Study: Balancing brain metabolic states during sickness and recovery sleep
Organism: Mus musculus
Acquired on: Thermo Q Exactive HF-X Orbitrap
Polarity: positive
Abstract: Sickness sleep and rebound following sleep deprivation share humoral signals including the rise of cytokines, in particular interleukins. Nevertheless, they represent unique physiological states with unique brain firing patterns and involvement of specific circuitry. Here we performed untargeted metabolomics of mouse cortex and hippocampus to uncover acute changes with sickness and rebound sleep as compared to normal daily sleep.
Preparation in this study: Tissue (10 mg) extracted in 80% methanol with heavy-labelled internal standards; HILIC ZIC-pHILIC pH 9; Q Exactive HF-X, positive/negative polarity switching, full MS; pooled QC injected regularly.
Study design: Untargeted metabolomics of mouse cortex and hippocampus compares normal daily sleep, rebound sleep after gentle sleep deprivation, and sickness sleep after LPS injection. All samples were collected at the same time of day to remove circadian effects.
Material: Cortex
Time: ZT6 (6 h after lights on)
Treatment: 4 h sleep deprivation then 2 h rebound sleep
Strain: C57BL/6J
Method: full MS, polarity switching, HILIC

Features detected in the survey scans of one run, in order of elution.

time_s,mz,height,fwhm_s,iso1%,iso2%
279,255.144,3.9e6,19,-,-
279,228.232,3.1e6,25,-,-
279,137.078,1.5e6,13,-,-
279,297.170,1.5e6,22,10,48
279,113.034,1.1e6,4,-,-
279,112.087,1.1e6,4,-,-
279,85.076,8.7e5,10,-,-
279,72.052,5.4e5,16,-,-
279,304.299,5.0e5,29,-,-
279,137.090,3.6e5,9,-,-
279,271.092,3.2e5,13,-,-
281,263.129,3.3e6,22,12,-
281,166.072,1.7e6,13,-,-
281,245.119,1.1e6,20,16,-
281,262.133,8.7e5,19,-,-
281,186.093,4.2e5,24,-,-
282,425.199,1.8e6,19,21,-
282,137.078,1.4e6,9,-,-
283,266.123,5.9e5,16,-,-
283,137.086,4.6e5,15,-,-
283,119.060,3.0e5,18,-,-
284,137.067,1.3e6,6,-,-
284,528.262,3.6e5,29,-,-
285,256.147,3.6e5,19,-,-
285,442.225,3.5e5,24,-,-
286,125.071,4.3e6,9,-,-
286,182.160,1.2e6,16,-,-
286,258.081,7.3e5,21,-,-
287,137.069,5.1e5,7,-,-
288,85.076,2.1e6,6,-,-
288,245.077,1.9e6,12,10,-
288,101.071,1.5e6,26,-,-
288,103.087,7.3e5,5,-,-
288,137.095,5.5e5,6,-,-
288,119.081,4.4e5,6,-,-
288,212.089,3.1e5,15,-,-
290,113.034,5.8e6,12,3,1
290,218.139,5.4e6,18,10,-
290,130.050,4.3e6,18,-,-
290,176.113,3.1e6,10,-,-
290,205.099,4.8e5,8,-,-
290,267.058,4.8e5,12,-,-
290,446.218,4.2e5,25,-,-
290,191.103,3.0e5,21,-,-
291,229.154,8.0e5,36,13,-
292,130.086,1.4e6,12,6,-
292,190.082,5.0e5,14,-,-
292,456.246,3.4e5,20,-,-
293,132.102,1.5e6,6,-,-
295,166.086,5.7e6,11,-,-
295,135.101,2.7e6,9,-,-
296,102.066,5.2e6,9,-,-
296,121.061,7.5e5,11,-,-
297,330.059,4.2e6,37,-,-
299,122.069,1.1e6,15,-,-
302,171.113,4.0e6,7,-,-
302,124.097,1.3e6,9,-,-
302,273.084,4.1e5,14,-,-
303,121.074,6.2e5,10,-,-
303,331.063,4.4e5,34,-,-
304,103.054,1.4e6,6,-,-
304,121.068,2.9e5,9,-,-
305,125.071,4.4e6,20,-,-
305,175.110,2.7e6,6,-,-
305,240.109,1.5e6,19,10,-
305,121.061,5.5e5,19,-,-
305,197.078,3.7e5,18,-,-
306,83.060,3.5e6,5,-,-
306,85.076,3.2e6,5,-,-
306,98.071,1.7e6,5,-,-
306,99.055,1.2e6,5,-,-
306,97.076,5.0e5,5,-,-
306,198.087,3.9e5,40,-,-
306,159.028,3.2e5,15,-,-
308,135.102,2.8e6,6,-,-
309,166.081,3.5e5,20,-,-
310,302.124,3.2e6,15,14,-
310,176.109,4.4e5,8,-,-
310,166.091,4.1e5,17,-,-
311,175.110,5.9e6,6,-,-
311,312.151,3.2e6,14,6,-
311,103.054,2.7e6,7,8,-
311,138.043,7.0e5,19,-,-
312,149.060,8.2e5,27,-,-
312,140.079,6.3e5,16,-,-
313,85.076,4.0e6,5,-,-
313,135.102,2.9e6,8,-,-
313,128.101,2.4e6,16,11,-
313,98.071,2.2e6,5,-,-
313,114.066,2.2e6,181,-,-
313,99.055,1.1e6,5,-,-
313,112.087,1.1e6,5,-,-
313,103.087,1.0e6,12,-,-
313,110.071,8.2e5,5,-,-
313,97.076,6.8e5,5,-,-
313,122.071,6.5e5,6,-,-
313,140.082,6.1e5,5,-,-
313,107.049,6.0e5,18,-,-
313,131.049,5.9e5,16,-,-
313,139.098,5.9e5,14,-,-
313,136.087,4.9e5,9,-,-
313,87.055,3.3e5,7,-,-
314,111.081,2.9e6,14,-,-
314,166.082,5.9e5,14,-,-
314,152.108,5.7e5,12,-,-
314,144.081,4.9e5,15,-,-
314,166.083,4.7e5,11,-,-
314,158.090,4.3e5,18,-,-
314,178.118,3.5e5,15,-,-
314,404.217,3.1e5,14,-,-
316,175.110,6.1e6,8,-,-
316,125.071,4.9e6,18,-,-
316,166.069,5.7e5,14,-,-
316,301.139,4.6e5,18,-,-
316,387.201,3.2e5,14,-,-
317,118.065,9.0e5,18,-,-
317,176.133,5.5e5,15,-,-
317,166.104,5.2e5,18,-,-
317,274.092,3.6e5,28,-,-
317,647.458,3.5e5,70,-,-
317,137.059,2.9e5,9,-,-
318,176.109,6.6e5,12,-,-
319,212.089,5.0e5,14,-,-
320,204.123,5.9e6,7,-,-
320,194.085,5.1e6,15,-,-
320,103.054,1.5e6,8,-,-
320,220.101,5.3e5,26,-,-
320,176.117,4.7e5,20,-,-
320,394.203,2.9e5,18,-,-
321,184.060,5.5e5,27,-,-
321,412.203,3.2e5,17,-,-
322,191.055,3.1e5,17,-,-
325,175.110,3.2e6,7,-,-
325,254.123,5.4e5,24,-,-
325,76.076,3.7e5,18,-,-
326,129.110,6.0e5,106,-,-
327,137.081,2.9e6,20,-,-
328,322.160,3.3e5,26,-,-
329,130.050,6.0e6,39,5,-
329,125.071,4.5e6,42,-,-
330,237.097,1.3e6,27,-,-
330,84.044,1.2e6,34,-,-
330,313.175,4.2e5,131,-,-
331,132.102,2.7e6,33,-,-
334,219.086,2.0e6,28,-,-
334,292.150,4.0e5,24,-,-
335,135.101,3.2e6,51,-,-
335,122.081,1.8e6,26,-,-
335,190.090,8.3e5,29,18,-
336,172.060,7.9e5,29,-,-
336,171.076,4.5e5,33,-,-
336,140.082,4.5e5,9,-,-
338,239.139,4.8e6,104,-,-
338,280.139,8.2e5,14,-,-
338,85.028,6.1e5,9,-,-
339,193.133,5.1e5,133,-,-
339,194.048,4.1e5,23,-,-
339,381.070,3.3e5,23,-,-
342,112.050,2.6e6,10,-,-
342,228.098,5.4e5,15,-,-
342,184.064,5.2e5,16,-,-
343,129.066,3.9e5,33,-,-
345,194.084,6.2e6,25,-,-
347,101.071,1.6e6,49,-,-
347,98.071,1.3e6,5,-,-
347,73.076,7.2e5,5,-,-
347,140.082,6.5e5,5,-,-
347,102.055,3.0e5,42,-,-
348,92.110,1.9e6,7,-,-
348,127.073,1.6e6,14,-,-
348,85.028,1.5e6,9,-,-
348,240.142,6.2e5,127,-,-
350,262.165,4.9e6,16,10,-
350,130.050,4.7e6,6,-,-
350,148.060,1.5e6,40,-,-
350,83.060,1.4e6,29,-,-
351,517.429,5.2e5,108,-,-
352,162.076,2.5e6,7,-,-
352,163.075,3.1e5,186,-,-
353,85.028,2.6e6,5,-,-
353,204.114,5.0e5,12,-,-
354,204.117,1.4e6,8,-,-
355,322.106,3.4e6,18,11,-
356,149.023,6.2e6,51,-,-
356,714.468,9.4e5,88,54,-
356,545.460,3.8e5,50,-,-
356,630.493,3.6e5,20,-,-
356,356.287,3.0e5,61,-,-
357,204.117,2.3e6,14,-,-
357,212.098,1.8e6,6,-,-
357,212.089,7.9e5,19,-,-
357,132.099,7.5e5,15,-,-
357,139.132,5.1e5,15,-,-
357,132.106,3.2e5,11,-,-
357,165.077,3.0e5,16,-,-
359,241.154,3.8e6,95,-,-
359,202.180,3.1e6,5,11,-
359,98.071,2.2e6,5,-,-
359,123.055,1.0e6,31,-,-
359,112.087,8.9e5,5,-,-
359,102.066,8.6e5,5,-,-
359,140.082,7.9e5,8,-,-
359,110.071,7.7e5,6,-,-
359,126.066,6.8e5,16,-,-
359,84.056,6.2e5,9,-,-
359,205.082,5.2e5,25,-,-
359,173.128,4.8e5,16,-,-
359,156.077,4.5e5,16,-,-
359,152.082,4.3e5,5,-,-
359,89.071,4.1e5,11,-,-
359,122.071,4.0e5,23,-,-
359,119.083,3.9e5,12,-,-
359,204.139,3.4e5,8,-,-
359,209.103,3.2e5,19,-,-
359,170.092,3.1e5,9,-,-
359,136.087,3.1e5,17,-,-
359,147.113,3.0e5,18,-,-
360,204.130,1.3e6,18,-,-
360,194.117,1.1e6,110,-,-
360,204.135,3.9e5,11,-,-
361,343.189,5.4e5,17,-,-
361,370.233,4.4e5,19,-,-
361,377.250,3.4e5,14,-,-
361,602.462,2.9e5,26,-,-
362,85.028,4.9e6,9,5,-
362,130.050,3.3e6,23,-,-
362,205.121,1.4e6,15,10,-
362,195.088,8.6e5,29,-,-
362,139.106,5.2e5,12,-,-
362,242.158,5.2e5,83,-,-
362,195.123,4.1e5,86,-,-
362,120.090,3.2e5,15,-,-
362,239.106,2.9e5,30,-,-
363,98.071,1.8e6,5,-,-
363,145.049,1.7e6,15,8,-
363,144.102,1.4e6,18,-,-
363,212.069,8.8e5,24,-,-
363,123.055,8.1e5,10,-,-
364,157.061,3.8e6,27,-,-
364,204.117,2.5e6,12,-,-
364,204.101,1.9e6,12,15,-
364,137.046,1.7e6,5,-,-
364,84.044,1.5e6,16,-,-
364,212.089,8.5e5,23,-,-
364,276.195,5.9e5,195,-,-
364,201.087,4.0e5,27,-,-
364,172.097,3.6e5,196,-,-
365,204.145,1.6e6,12,17,-
365,144.138,1.2e6,15,-,-
365,319.115,4.1e5,26,-,-
365,210.079,3.4e5,23,-,-
365,489.397,3.4e5,111,-,-
366,116.071,1.2e6,16,-,-
366,332.146,6.5e5,25,-,-
366,146.980,5.6e5,81,-,-
366,204.133,3.7e5,20,-,-
366,163.075,3.4e5,8,-,-
368,339.163,4.2e5,26,-,-
369,98.071,1.7e6,5,-,-
369,73.076,1.0e6,7,-,-
369,112.087,8.1e5,5,-,-
369,84.056,6.2e5,6,-,-
369,140.082,5.1e5,5,-,-
369,102.066,5.0e5,5,-,-
369,111.055,4.9e5,25,-,-
369,180.159,4.0e5,205,-,-
370,125.071,3.9e6,6,-,-
370,201.052,3.6e6,29,5,-
370,130.086,1.1e6,26,-,-
370,223.034,5.0e5,14,-,-
371,415.211,4.2e5,7,-,-
371,285.298,3.8e5,7,-,-
372,138.049,4.5e6,5,-,-
373,86.060,1.4e6,83,-,-
373,137.058,4.9e5,8,-,-
373,186.112,4.1e5,17,-,-
373,163.075,3.1e5,7,-,-
374,125.071,4.2e6,20,-,-
374,210.134,2.4e6,118,-,-
374,137.041,2.9e5,10,-,-
376,212.118,6.2e5,25,-,-
376,538.172,3.7e5,11,-,-
377,372.151,2.3e6,16,15,-
377,400.182,1.9e6,11,16,-
377,270.085,4.7e5,11,-,-
378,407.199,1.6e6,10,12,-
378,212.120,9.6e5,59,-,-
379,156.072,3.0e6,5,-,-
379,537.168,2.1e6,10,-,-
379,138.043,1.9e6,12,-,-
379,291.069,1.2e6,14,-,-
379,307.043,5.9e5,14,-,-
379,138.055,5.6e5,9,-,-
379,132.099,4.3e5,15,-,-
379,69.070,4.1e5,14,-,-
379,559.150,4.1e5,9,-,-
379,67.271,3.6e5,14,-,-
379,241.120,2.9e5,14,-,-
380,138.116,2.4e6,14,-,-
380,137.033,1.1e6,15,-,-
380,137.043,8.0e5,10,-,-
380,91.107,3.8e5,12,-,-
380,110.035,3.8e5,15,-,-
380,480.175,3.7e5,14,-,-
380,350.206,3.2e5,18,-,-
381,175.071,2.2e6,16,9,-
381,137.049,1.2e6,6,-,-
381,199.063,4.9e5,15,-,-
381,180.145,3.4e5,8,-,-
385,214.091,5.8e6,50,-,-
385,158.068,1.9e6,5,-,-
385,139.050,1.9e6,24,-,-
386,144.982,1.2e6,83,-,-
386,212.089,1.1e6,11,-,-
386,173.092,7.4e5,24,-,-
386,352.123,5.1e5,26,-,-
386,133.072,5.1e5,10,-,-
386,156.067,4.3e5,9,-,-
386,424.152,3.4e5,11,-,-
386,418.138,3.3e5,12,-,-
386,107.085,3.1e5,112,-,-
387,316.102,3.0e5,26,-,-
388,122.081,2.1e6,59,-,-
388,392.148,8.6e5,7,-,-
388,119.016,4.7e5,15,-,-
388,213.123,4.4e5,40,-,-
388,350.103,3.9e5,9,-,-
390,190.107,3.8e6,49,-,-
390,212.104,3.7e5,15,-,-
390,87.026,3.3e5,12,-,-
390,158.081,3.2e5,49,-,-
390,356.117,3.0e5,10,-,-
391,124.087,6.1e6,9,-,-
391,104.053,3.5e6,14,5,5
391,155.075,1.6e6,12,9,47
391,222.125,9.2e5,20,15,-
391,102.055,8.2e5,17,-,-
391,107.065,7.9e5,15,-,-
391,151.058,6.7e5,14,-,-
391,140.044,5.7e5,12,-,-
391,415.211,4.7e5,8,-,-
392,155.069,4.6e6,14,-,-
392,158.068,4.4e6,11,-,-
392,109.063,4.2e6,14,-,-
392,156.057,8.4e5,10,-,-
392,172.116,7.4e5,200,15,-
392,194.102,4.0e5,21,-,-
392,151.055,3.5e5,11,-,-
392,156.077,3.3e5,12,-,-
392,91.040,3.3e5,16,-,-
394,150.060,1.3e6,10,-,-
394,150.062,5.4e5,12,-,-
394,191.111,3.9e5,36,-,-
394,361.145,3.4e5,15,-,-
395,268.103,1.2e6,5,-,-
395,98.071,1.1e6,5,-,-
395,112.087,7.5e5,5,-,-
395,156.076,7.0e5,8,-,-
395,150.074,4.5e5,7,-,-
396,156.088,8.0e5,16,-,-
396,367.159,3.8e5,17,-,-
397,125.071,3.2e6,6,-,-
397,122.081,2.1e6,6,-,-
397,158.045,7.4e5,11,-,-
399,149.117,3.7e5,264,-,-
400,125.071,3.1e6,10,-,-
400,206.102,1.4e6,10,-,-
400,225.116,5.8e5,12,-,-
401,261.144,8.8e5,9,-,-
403,140.143,2.9e6,20,-,-
403,205.097,2.2e6,3,-,-
403,315.158,7.2e5,36,15,-
404,246.130,3.5e6,10,23,-
404,491.253,2.2e6,10,23,-
404,159.065,3.6e5,131,-,-
406,203.103,4.6e5,15,-,-
406,155.107,3.0e5,134,-,-
407,122.081,2.3e6,8,-,-
407,245.161,1.4e6,12,8,-
407,206.139,3.0e5,9,-,-
408,218.113,3.1e5,14,-,-
408,295.129,3.0e5,11,-,-
409,170.060,3.2e5,10,-,-
409,188.128,3.1e5,18,-,-
409,325.160,3.0e5,18,-,-
409,113.034,2.9e5,9,-,-
410,487.178,1.5e6,8,22,-
410,455.180,1.2e6,9,21,-
410,144.081,8.7e5,10,-,-
410,416.184,4.5e5,10,-,-
410,130.065,3.6e5,14,-,-
410,409.187,3.2e5,8,-,-
412,146.060,1.4e6,10,12,-
412,118.065,9.7e5,10,-,-
412,159.092,8.5e5,10,-,-
412,227.079,5.1e5,10,-,-
412,132.081,4.3e5,11,-,-
413,204.087,5.2e6,9,-,-
413,135.102,2.7e6,3,-,-
413,212.089,1.1e6,37,-,-
